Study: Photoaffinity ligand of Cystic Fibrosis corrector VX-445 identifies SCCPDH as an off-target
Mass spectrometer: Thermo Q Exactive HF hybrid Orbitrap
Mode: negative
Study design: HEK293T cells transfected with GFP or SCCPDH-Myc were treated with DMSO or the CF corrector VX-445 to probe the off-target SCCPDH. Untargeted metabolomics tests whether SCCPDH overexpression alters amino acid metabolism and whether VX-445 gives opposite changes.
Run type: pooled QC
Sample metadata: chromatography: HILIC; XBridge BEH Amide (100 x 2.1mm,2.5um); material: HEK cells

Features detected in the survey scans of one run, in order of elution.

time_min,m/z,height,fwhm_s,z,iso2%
2.67,535.022,2.5e4,10,-,-
2.67,259.063,2.3e4,5,-,-
2.68,220.766,5.9e4,10,-,-
2.68,443.015,4.1e4,16,-,-
2.68,382.997,3.4e4,15,-,-
2.68,419.015,3.3e4,13,-,-
2.68,511.003,3.1e4,10,-,-
2.68,543.047,2.9e4,5,-,-
2.68,381.037,2.4e4,12,-,-
2.68,551.034,2.4e4,10,-,-
2.70,212.997,3.6e4,11,-,-
2.70,549.019,2.4e4,8,-,-
2.70,245.003,2.4e4,4,-,-
2.70,106.040,1.8e5,5,-,-
2.70,889.581,5.1e4,13,1,-
2.70,445.012,3.8e4,12,-,-
2.70,311.014,2.4e4,13,-,-
2.71,483.046,2.9e4,11,-,-
2.71,319.039,2.8e4,14,-,-
2.71,565.012,2.7e4,12,-,-
2.72,236.971,2.7e4,5,-,-
2.72,395.034,2.6e4,14,-,-
2.72,828.565,3.4e4,7,-,-
2.72,430.996,2.7e4,11,-,-
2.72,547.022,2.7e4,13,-,-
2.73,178.815,1.2e5,15,-,-
2.73,206.789,7.6e4,14,-,-
2.73,367.003,5.6e4,28,-,-
2.73,493.012,3.0e4,13,-,-
2.73,396.993,2.9e4,16,-,-
2.73,252.991,2.7e4,5,-,-
2.73,433.030,2.7e4,4,-,-
2.73,432.994,2.5e4,15,-,-
2.75,176.817,7.8e4,14,-,-
2.75,180.812,6.2e4,10,-,-
2.75,449.006,4.8e4,21,-,-
2.75,244.985,3.2e4,18,-,-
2.75,511.021,3.0e4,9,-,-
2.75,807.504,2.9e4,16,-,-
2.75,451.039,2.9e4,22,-,-
2.75,89.082,2.9e4,4,-,-
2.75,368.999,5.6e4,55,-,-
2.75,88.967,3.9e4,5,-,-
2.75,247.000,3.9e4,28,-,-
2.75,296.998,3.7e4,14,-,-
2.75,386.990,3.3e4,29,-,-
2.75,427.021,3.0e4,15,-,-
2.75,849.550,2.5e4,9,-,-
2.75,523.002,2.4e4,11,-,-
2.76,204.791,4.7e4,7,-,-
2.76,369.036,3.6e4,11,-,-
2.76,197.808,2.8e4,14,-,-
2.76,457.012,2.8e4,11,-,-
2.76,437.006,2.7e4,25,-,-
2.76,531.009,2.6e4,17,-,-
2.77,835.536,1.6e5,14,1,16
2.77,242.065,5.4e4,6,-,-
2.77,337.029,4.9e4,21,-,-
2.77,348.993,2.7e4,13,-,-
2.78,863.567,1.7e5,13,1,18
2.79,365.005,4.1e4,19,-,-
2.79,355.002,3.2e4,54,-,-
2.79,363.028,3.0e4,18,-,-
2.79,188.061,1.5e5,10,1,27
2.79,339.008,6.3e4,68,-,-
2.79,337.010,4.1e4,38,-,-
2.79,415.003,3.6e4,21,-,-
2.79,353.024,3.2e4,26,-,-
2.79,507.009,2.4e4,18,-,-
2.80,140.986,5.1e4,13,-,-
2.80,298.996,3.5e4,3,-,-
2.80,347.015,3.1e4,16,-,-
2.80,527.016,3.1e4,12,-,-
2.80,360.993,2.3e4,8,-,-
2.80,132.867,1.3e5,4,-,-
2.80,334.997,4.2e4,24,-,-
2.80,517.012,2.6e4,14,-,-
2.81,116.928,8.3e4,6,-,-
2.81,228.990,2.5e4,54,-,-
2.81,543.009,2.5e4,6,-,-
2.81,403.021,3.2e4,26,-,-
2.82,267.009,3.4e4,12,-,-
2.82,317.006,4.9e4,28,-,-
2.83,583.041,2.4e4,8,-,-
2.83,445.031,3.5e4,16,-,-
2.83,393.018,2.8e4,15,-,-
2.84,191.073,2.5e4,8,-,-
2.84,310.996,2.4e4,22,-,-
2.84,323.006,2.3e4,6,-,-
2.87,338.989,2.8e4,50,-,-
2.87,158.846,2.5e4,19,-,-
2.87,141.867,3.4e4,17,-,-
2.87,455.014,5.8e4,22,-,-
2.88,228.966,3.7e4,19,-,-
2.89,180.917,2.6e4,24,-,-
2.89,214.897,2.3e4,23,-,-
2.89,164.835,8.1e4,21,-,-
2.90,132.867,2.0e5,6,-,-
2.90,143.864,2.4e4,18,-,-
2.91,106.041,1.8e5,2,-,-
2.91,89.040,3.3e4,5,-,-
2.92,229.952,8.3e4,47,-,-
2.92,187.860,7.7e4,23,-,-
2.92,232.931,2.5e4,11,-,-
2.93,526.165,2.3e4,10,-,-
2.95,106.040,1.3e5,2,-,-
2.96,155.046,5.0e4,6,-,-
2.96,162.022,4.9e4,5,-,-
2.97,189.033,1.9e5,6,-,-
2.97,301.048,3.5e4,6,-,-
2.97,189.858,5.2e4,22,-,-
2.98,106.041,8.9e4,2,-,-
3.01,265.083,9.3e4,5,1,-
3.02,381.038,2.4e4,24,-,-
3.02,106.041,7.7e4,2,-,-
3.03,160.061,1.7e5,5,-,-
3.03,269.025,2.5e4,24,-,-
3.04,174.001,5.3e4,24,-,-
3.04,106.041,1.1e5,1,-,-
3.05,135.030,8.9e4,14,-,-
3.06,178.920,7.7e4,30,-,-
3.06,208.983,3.0e4,73,-,-
3.08,83.025,3.1e4,2,-,-
3.11,106.041,8.2e4,1,-,-
3.12,306.058,9.6e4,14,1,-
3.13,192.033,3.0e4,7,-,-
3.13,281.036,6.1e4,14,-,-
3.16,279.039,1.8e5,14,-,-
3.16,146.982,4.2e4,25,-,-
3.17,243.062,2.1e5,13,-,-
3.17,134.046,2.1e5,1,-,-
3.17,116.928,8.7e4,88,-,-
3.17,357.125,4.3e4,12,-,-
3.17,334.098,3.8e4,11,-,-
3.18,162.041,5.1e4,14,-,-
3.19,134.046,2.1e5,5,-,-
3.19,106.041,6.5e4,1,-,-
3.19,289.068,6.2e4,11,-,-
3.20,303.070,2.4e4,14,-,-
3.20,357.055,5.2e4,15,-,-
3.21,89.027,3.9e4,5,-,-
3.22,106.041,9.1e4,1,-,-
3.22,266.090,3.1e4,15,-,-
3.22,313.099,5.7e4,16,-,-
3.28,302.066,1.8e5,17,-,-
3.28,331.079,9.9e4,6,1,-
3.28,175.024,4.2e4,5,-,-
3.30,199.022,1.3e5,15,-,-
3.30,304.063,6.4e4,16,-,-
3.30,106.040,1.3e5,1,-,-
3.31,354.106,1.8e5,8,1,-
3.31,154.996,5.0e4,14,-,-
3.31,112.051,2.4e4,17,-,-
3.32,106.041,7.8e4,1,-,-
3.32,144.967,3.3e4,12,-,-
3.32,230.960,4.2e4,11,-,-
3.32,171.986,3.0e4,13,-,-
3.32,267.010,2.5e4,18,-,-
3.33,201.088,4.8e4,5,-,-
3.33,171.946,4.5e4,58,-,-
3.33,207.087,2.6e4,6,-,-
3.33,197.006,1.3e5,9,-,-
3.33,380.082,3.3e4,15,-,-
3.34,329.085,6.4e4,17,-,-
3.35,227.937,3.0e4,9,-,-
3.37,200.986,3.8e4,5,-,-
3.38,106.040,1.1e5,1,-,-
3.39,371.086,3.2e4,5,-,-
3.39,151.025,1.8e5,13,-,-
3.39,262.092,2.8e4,9,-,-
3.43,106.041,7.7e4,1,-,-
3.45,75.009,8.0e4,17,-,-
3.49,106.041,1.5e5,1,-,-
3.54,114.030,2.5e4,12,-,-
3.55,106.041,8.4e4,1,-,-
3.56,163.061,2.4e4,5,-,-
3.56,157.036,2.3e5,13,-,-
3.60,106.041,7.5e4,1,-,-
3.62,146.982,3.2e4,24,-,-
3.66,106.041,5.5e4,1,-,-
3.67,173.045,8.4e4,7,-,-
3.67,146.965,3.9e4,33,-,-
3.69,106.041,4.5e4,1,-,-
3.72,119.034,2.4e4,5,-,-
3.76,307.112,6.4e4,11,-,-
3.79,106.041,5.4e4,1,-,-
3.80,292.987,2.8e4,23,-,-
3.81,116.035,3.5e4,6,-,-
3.83,245.114,3.2e4,6,-,-
3.85,201.038,1.9e5,17,-,-
3.85,225.000,3.6e4,24,-,-
3.85,106.041,5.5e4,2,-,-
3.85,157.011,1.5e5,21,-,-
3.85,180.972,3.2e4,11,-,-
3.85,222.983,2.4e4,18,-,-
3.86,195.051,2.5e4,7,-,-
3.86,282.156,2.4e4,7,-,-
3.87,187.047,3.2e4,17,-,-
3.87,174.001,1.1e5,16,-,-
3.87,257.006,3.5e4,24,-,-
3.87,347.121,3.3e4,9,-,-
3.87,257.089,2.8e4,9,-,-
3.88,194.103,1.7e5,11,1,-
3.88,94.981,9.8e4,9,-,-
3.88,192.928,3.8e4,21,-,-
3.88,288.992,2.9e4,26,-,-
3.88,248.960,2.6e4,11,-,-
3.89,129.975,2.5e4,19,-,-
3.89,326.903,2.6e4,10,-,-
3.89,132.990,2.5e4,21,-,-
3.90,258.916,3.0e4,19,-,-
3.90,115.020,2.7e4,15,-,-
3.90,136.862,1.1e5,18,-,-
3.90,333.018,4.9e4,21,-,-
3.90,283.001,4.6e4,23,-,-
3.90,120.990,2.7e4,21,-,-
3.90,248.999,2.7e4,20,-,-
3.91,116.995,3.8e4,24,-,-
3.91,501.037,2.6e4,22,-,-
3.91,146.938,1.0e5,27,-,-
3.91,152.996,5.9e4,28,-,-
3.91,102.948,2.8e4,19,-,-
3.91,259.001,9.0e4,22,-,-
3.91,170.987,7.3e4,41,-,-
3.91,140.985,3.2e4,18,-,-
3.91,367.019,2.9e4,19,-,-
3.91,84.009,2.8e4,20,-,-
3.91,205.009,2.6e4,49,-,-
3.91,255.026,3.6e4,18,-,-
3.92,369.036,3.6e4,33,-,-
3.92,214.993,2.9e4,22,-,-
3.92,240.911,2.5e4,18,-,-
3.92,197.002,2.5e4,20,-,-
3.92,252.991,2.4e4,21,-,-
3.92,175.024,3.3e4,5,-,-
3.92,245.003,2.5e4,22,-,-
3.92,429.037,2.6e4,18,-,-
3.93,323.014,8.1e4,23,-,-
3.93,189.931,3.4e4,21,-,-
3.93,379.002,3.1e4,32,-,-
3.93,262.995,3.0e4,22,-,-
3.93,281.136,2.5e4,15,-,-
3.94,89.027,2.7e4,4,-,-
3.94,227.059,2.5e4,14,-,-
3.94,162.998,3.9e4,19,-,-
3.94,267.008,2.4e4,6,-,-
3.94,91.029,2.5e4,17,-,-
3.94,241.010,8.1e4,20,-,-
3.94,230.988,2.8e4,23,-,-
3.94,279.007,2.7e4,21,-,-
3.95,215.023,1.7e5,11,-,-
3.95,285.017,2.9e4,18,-,-
3.95,397.030,2.7e4,21,-,-
3.95,287.032,2.4e4,19,-,-
3.95,223.020,4.4e4,17,-,-
3.95,365.024,3.4e4,20,-,-
3.95,237.000,2.7e4,18,-,-
3.95,170.996,2.7e4,10,-,-
3.95,104.995,2.4e4,19,-,-
3.96,337.029,5.0e4,19,-,-
3.96,253.010,2.7e4,18,-,-
3.97,209.004,7.4e4,19,-,-
3.97,106.040,1.3e5,1,-,-
3.97,94.995,9.9e4,18,-,-
3.97,187.941,6.1e4,19,-,-
3.97,188.092,4.3e4,6,-,-
3.97,98.907,3.5e4,16,-,-
3.97,146.923,3.3e4,41,-,-
3.97,186.998,4.1e4,19,-,-
3.97,144.029,3.4e4,6,-,-
3.97,287.013,2.6e4,25,-,-
3.98,208.072,7.9e4,18,-,-
3.98,425.025,2.7e4,17,-,-
3.98,186.922,2.6e4,15,-,-
3.98,136.964,2.4e4,16,-,-
3.98,139.984,1.9e5,12,-,-
3.98,134.046,1.7e5,19,-,-
3.98,144.991,9.0e4,17,-,-
3.98,305.023,5.4e4,19,-,-
3.98,321.018,4.0e4,31,-,-
3.98,401.041,2.7e4,19,-,-
3.98,167.055,1.3e5,10,-,-
3.98,291.008,1.1e5,21,-,-
3.98,176.997,6.6e4,21,-,-
3.98,144.041,5.9e4,18,-,-
3.98,219.068,5.4e4,9,-,-
3.98,200.998,4.2e4,19,-,-
3.98,159.007,3.7e4,16,-,-
3.98,419.032,3.7e4,20,-,-
3.98,191.013,3.5e4,18,-,-
3.98,238.995,3.3e4,26,-,-
3.98,315.027,2.5e4,20,-,-
3.98,235.926,5.4e4,88,-,-
3.98,276.992,5.3e4,31,-,-
3.98,73.029,4.9e4,7,-,-
3.98,527.035,2.3e4,17,-,-
3.99,273.017,7.6e4,20,-,-
3.99,551.034,3.0e4,5,-,-
3.99,479.034,2.5e4,20,-,-
3.99,286.996,4.6e4,21,-,-
3.99,269.006,3.6e4,19,-,-
3.99,254.990,3.2e4,21,-,-
3.99,267.009,3.2e4,11,-,-
3.99,451.038,3.1e4,20,-,-
3.99,141.016,2.7e4,10,-,-
4.00,144.102,7.2e4,7,-,-
4.00,330.117,3.3e4,8,-,-
4.00,408.060,2.4e4,8,-,-
4.00,213.148,2.2e5,16,-,-
4.00,145.050,3.8e4,15,-,-
4.00,239.015,2.3e4,18,-,-
4.01,262.130,5.7e4,6,-,-
4.01,128.996,4.2e4,20,-,-
4.01,102.056,3.5e4,4,-,-
4.01,164.996,3.1e4,21,-,-
4.01,109.040,2.7e4,46,-,-
4.01,255.006,2.4e4,22,-,-
4.01,106.041,7.6e4,1,-,-
4.01,147.049,5.6e4,5,-,-
4.01,258.060,3.1e4,5,-,-
4.01,481.030,2.4e4,21,-,-
4.01,145.007,2.4e4,19,-,-
4.02,127.001,4.3e4,16,-,-
4.02,232.931,2.4e4,15,-,-
4.02,92.996,1.5e5,20,-,-
4.02,371.015,3.9e4,97,-,-
4.02,344.999,2.3e4,20,-,-
4.02,214.033,5.5e4,5,-,-
4.02,231.023,3.5e4,5,-,-
4.02,214.152,3.1e4,13,-,-
4.03,190.993,2.9e4,24,-,-
4.03,212.998,3.1e4,19,-,-
4.03,547.022,2.9e4,21,-,-
4.04,313.012,2.4e4,19,-,-
4.04,95.025,2.4e4,24,-,-
4.05,190.928,1.7e5,23,-,-
4.05,106.041,1.7e5,1,-,-
4.05,107.025,5.1e4,21,-,-
4.05,83.025,2.8e4,4,-,-
4.06,202.993,3.2e4,26,-,-
4.06,160.841,9.6e4,8,-,-
4.06,206.988,3.2e4,24,-,-
4.06,235.000,2.7e4,20,-,-
4.06,162.838,9.4e4,7,-,-
4.06,164.836,3.0e4,7,-,-
4.09,146.965,6.1e4,5,-,-
4.10,106.041,4.6e4,1,-,-
4.10,211.082,2.8e4,7,-,-
4.11,165.076,4.3e4,6,-,-
4.11,475.023,3.3e4,11,-,-
4.16,189.040,7.8e4,6,-,-
4.16,407.037,6.6e4,9,-,-
4.16,383.075,3.2e4,8,-,-
4.17,334.058,1.3e5,8,-,-
4.17,633.101,5.9e4,8,-,-
4.17,361.094,4.3e4,7,-,-
4.17,339.049,2.3e5,9,-,-
4.17,271.075,2.5e4,3,-,-
4.18,385.055,5.7e4,7,-,-
4.19,335.061,2.5e4,8,-,-
4.19,837.184,4.4e4,6,-,-
4.20,416.991,5.2e4,8,-,-
4.20,340.052,3.0e4,8,-,-
4.20,539.143,3.2e4,7,-,-
4.21,565.113,1.9e5,7,1,-
4.21,815.202,4.5e4,6,1,-
4.21,859.166,2.5e4,6,-,-
4.23,160.061,2.1e5,7,1,-
4.23,432.131,5.9e4,3,1,-
4.23,542.134,3.4e4,7,-,-
4.24,164.835,1.2e5,1,-,-
4.24,271.079,2.8e4,8,-,-
4.25,187.860,6.8e4,2,-,-
4.25,141.867,2.9e4,3,-,-
4.25,261.088,2.8e4,8,-,-
4.25,189.858,4.7e4,2,-,-
4.25,431.903,2.5e4,1,-,-
4.25,329.020,1.0e5,5,-,-
4.25,623.073,3.6e4,4,-,-
4.26,601.090,6.2e4,3,1,32
4.26,315.833,4.9e4,2,-,-
4.26,317.830,3.4e4,2,-,-
4.26,331.018,3.0e4,4,-,-
4.26,104.025,2.6e4,27,-,-
4.27,106.041,4.8e4,2,-,-
4.27,637.067,2.5e4,2,-,-
4.28,215.886,4.1e4,3,-,-
4.28,364.997,2.8e4,2,-,-
4.28,575.120,2.5e4,3,-,-
4.29,127.869,1.7e5,5,-,-
4.29,179.840,1.7e5,3,-,-
4.29,181.837,1.3e5,3,-,-
4.29,209.833,1.2e5,4,-,-
4.29,213.889,7.2e4,3,-,-
4.29,161.849,4.0e4,7,-,-
4.29,129.866,3.2e4,4,-,-
4.29,401.068,2.6e4,4,-,-
4.29,196.811,1.7e5,20,-,-
4.29,215.868,5.2e4,7,-,-
4.29,168.077,3.5e4,5,-,-
